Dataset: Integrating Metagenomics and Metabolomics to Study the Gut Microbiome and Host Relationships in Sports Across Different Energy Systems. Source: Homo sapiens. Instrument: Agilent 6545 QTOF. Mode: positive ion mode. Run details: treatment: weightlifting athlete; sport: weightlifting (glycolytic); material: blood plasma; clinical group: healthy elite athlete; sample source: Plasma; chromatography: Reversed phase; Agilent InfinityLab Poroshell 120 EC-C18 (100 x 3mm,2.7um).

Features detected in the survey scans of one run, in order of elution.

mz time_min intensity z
631.127 0.65 1.4e3 -
136.075 0.67 8.3e3 -
88.039 0.67 7.4e3 -
104.070 0.67 6.5e3 -
123.044 0.67 6.3e3 -
116.070 0.67 6.0e3 -
119.049 0.67 4.7e3 -
133.091 0.67 3.5e3 -
146.044 0.67 2.5e3 -
118.107 0.67 2.3e3 -
158.045 0.67 1.9e3 -
923.218 0.67 1.8e3 -
271.090 0.67 1.7e3 -
147.043 0.67 1.6e3 -
264.988 0.67 1.6e3 -
355.011 0.67 1.6e3 -
100.039 0.67 1.6e3 -
383.965 0.67 1.5e3 -
165.054 0.67 1.4e3 -
77.039 0.67 1.4e3 -
937.210 0.67 1.4e3 -
658.086 0.67 1.4e3 -
676.053 0.68 8.0e3 -
968.145 0.68 7.5e3 1
294.133 0.68 6.1e3 -
901.238 0.68 6.0e3 1
188.079 0.68 5.8e3 -
915.227 0.68 4.2e3 1
133.081 0.68 4.0e3 -
609.147 0.68 3.7e3 -
129.066 0.68 3.4e3 -
324.001 0.68 3.3e3 -
133.101 0.68 2.2e3 -
872.185 0.68 2.0e3 1
636.105 0.68 2.0e3 -
287.055 0.68 1.9e3 -
950.176 0.68 1.6e3 -
608.162 0.68 1.5e3 -
162.089 0.68 1.4e3 -
235.093 0.70 8.0e3 -
928.196 0.70 3.1e3 1
142.049 0.70 2.5e3 -
203.102 0.70 2.4e3 -
136.931 0.70 2.1e3 -
1005.084 0.70 1.8e3 1
162.079 0.70 1.6e3 -
351.013 0.70 1.5e3 -
115.079 0.70 1.3e3 -
247.122 0.72 8.2e3 -
983.104 0.72 4.0e3 1
349.017 0.72 3.1e3 -
662.059 0.72 1.7e3 -
231.056 0.72 1.6e3 -
115.979 0.72 1.4e3 -
289.061 0.72 1.2e3 -
98.984 0.73 8.5e3 -
161.088 0.73 5.9e3 -
134.045 0.73 5.9e3 -
189.087 0.73 3.7e3 -
82.945 0.73 2.1e3 -
641.108 0.73 2.0e3 1
647.021 0.73 1.7e3 -
112.100 0.75 4.5e3 -
663.061 0.75 1.4e3 -
130.073 0.75 1.2e3 -
116.060 0.77 1.8e3 -
985.106 0.77 1.7e3 1
199.016 0.77 1.5e3 -
90.903 0.77 1.4e3 -
113.107 0.77 1.3e3 -
788.988 0.77 1.3e3 -
96.020 0.78 4.0e3 -
692.019 0.78 3.4e3 1
691.014 0.78 2.5e3 -
99.092 0.78 1.8e3 -
229.998 0.78 1.8e3 -
142.991 0.78 1.6e3 -
284.080 0.78 1.5e3 -
300.024 0.78 1.4e3 -
114.971 0.78 1.2e3 -
114.997 0.80 8.8e3 -
133.008 0.80 7.5e3 -
142.086 0.80 6.0e3 -
224.129 0.80 5.9e3 1
133.032 0.80 5.6e3 -
85.029 0.80 5.1e3 -
145.049 0.80 5.1e3 -
111.008 0.80 3.7e3 -
258.029 0.80 2.3e3 -
161.099 0.80 2.2e3 -
141.066 0.80 2.2e3 -
174.008 0.80 2.1e3 -
262.129 0.80 2.0e3 -
130.086 0.80 1.7e3 -
261.058 0.80 1.5e3 -
344.015 0.80 1.4e3 -
241.155 0.82 4.8e3 -
243.006 0.82 3.9e3 1
329.096 0.82 3.6e3 -
307.114 0.82 2.5e3 -
171.022 0.82 1.8e3 -
174.076 0.82 1.7e3 -
100.075 0.82 1.7e3 -
109.076 0.82 1.3e3 -
70.065 0.82 1.2e3 -
107.049 0.83 8.3e3 1
103.055 0.83 7.6e3 1
109.065 0.83 7.3e3 -
137.060 0.83 6.0e3 -
527.083 0.83 5.5e3 -
108.081 0.83 5.2e3 -
819.173 0.83 4.1e3 -
117.058 0.83 3.1e3 -
105.045 0.83 2.8e3 -
342.015 0.87 1.5e3 -
114.075 0.88 5.2e3 -
154.050 0.90 7.1e3 -
108.044 0.90 5.5e3 -
276.144 0.92 3.8e3 -
110.060 0.92 2.5e3 -
122.023 0.92 1.7e3 -
257.113 0.93 2.3e3 -
86.097 0.93 1.9e3 -
448.151 0.93 1.7e3 -
477.104 0.95 7.5e3 1
142.086 0.95 2.8e3 -
693.022 0.95 1.9e3 -
139.050 0.95 1.3e3 -
381.298 0.95 1.2e3 -
144.102 1.00 2.1e3 -
159.065 1.00 1.6e3 -
85.028 1.00 1.4e3 -
130.066 1.01 1.5e3 -
316.103 1.01 1.3e3 -
262.166 1.03 4.0e3 -
166.072 1.06 2.6e3 -
147.024 1.08 1.2e3 -
157.006 1.10 2.9e3 -
84.961 1.10 1.3e3 -
158.963 1.13 1.8e3 -
132.088 1.16 7.2e3 -
110.035 1.16 2.1e3 -
151.062 1.18 4.5e3 -
137.046 1.18 1.7e3 -
75.974 1.18 1.5e3 -
108.914 1.20 1.2e3 -
85.945 1.21 2.1e3 -
170.914 1.25 1.8e3 -
247.127 1.26 1.4e3 -
132.077 1.28 7.0e3 -
136.076 1.33 4.9e3 1
240.102 1.33 1.5e3 -
192.066 1.33 1.3e3 -
146.060 1.34 4.2e3 -
174.055 1.34 1.5e3 -
112.050 1.36 3.8e3 -
120.044 1.36 2.2e3 -
131.049 1.38 7.8e3 -
121.095 1.38 6.2e3 -
121.064 1.38 3.9e3 -
79.054 1.38 2.6e3 -
104.077 1.38 2.2e3 -
102.046 1.39 6.7e3 -
121.105 1.39 5.5e3 -
105.070 1.39 5.4e3 -
511.087 1.39 2.6e3 -
149.059 1.39 2.5e3 -
104.069 1.39 2.2e3 -
132.098 1.39 2.1e3 -
117.057 1.39 1.5e3 -
121.114 1.41 2.5e3 -
118.097 1.41 1.5e3 -
102.091 1.41 1.2e3 -
137.045 1.44 1.7e3 -
97.008 1.46 1.5e3 -
97.077 1.48 1.4e3 -
93.984 1.49 2.0e3 -
165.054 1.49 1.6e3 -
84.938 1.49 1.3e3 -
98.951 1.49 1.2e3 -
100.955 1.51 1.2e3 -
76.943 1.58 1.4e3 -
113.964 1.61 2.8e3 -
117.935 1.61 1.5e3 -
60.987 1.62 6.5e3 -
98.961 1.62 2.5e3 -
88.932 1.66 7.6e3 -
105.935 1.66 4.9e3 -
181.072 1.71 5.6e3 -
138.066 1.71 2.1e3 -
77.941 1.71 1.5e3 -
130.050 1.71 1.3e3 -
71.940 1.72 3.3e3 -
89.940 1.79 2.5e3 -
384.115 1.79 2.3e3 -
180.088 1.81 3.9e3 -
144.102 1.86 1.8e3 -
67.998 1.87 1.4e3 -
99.958 1.87 1.3e3 -
173.081 1.89 1.7e3 -
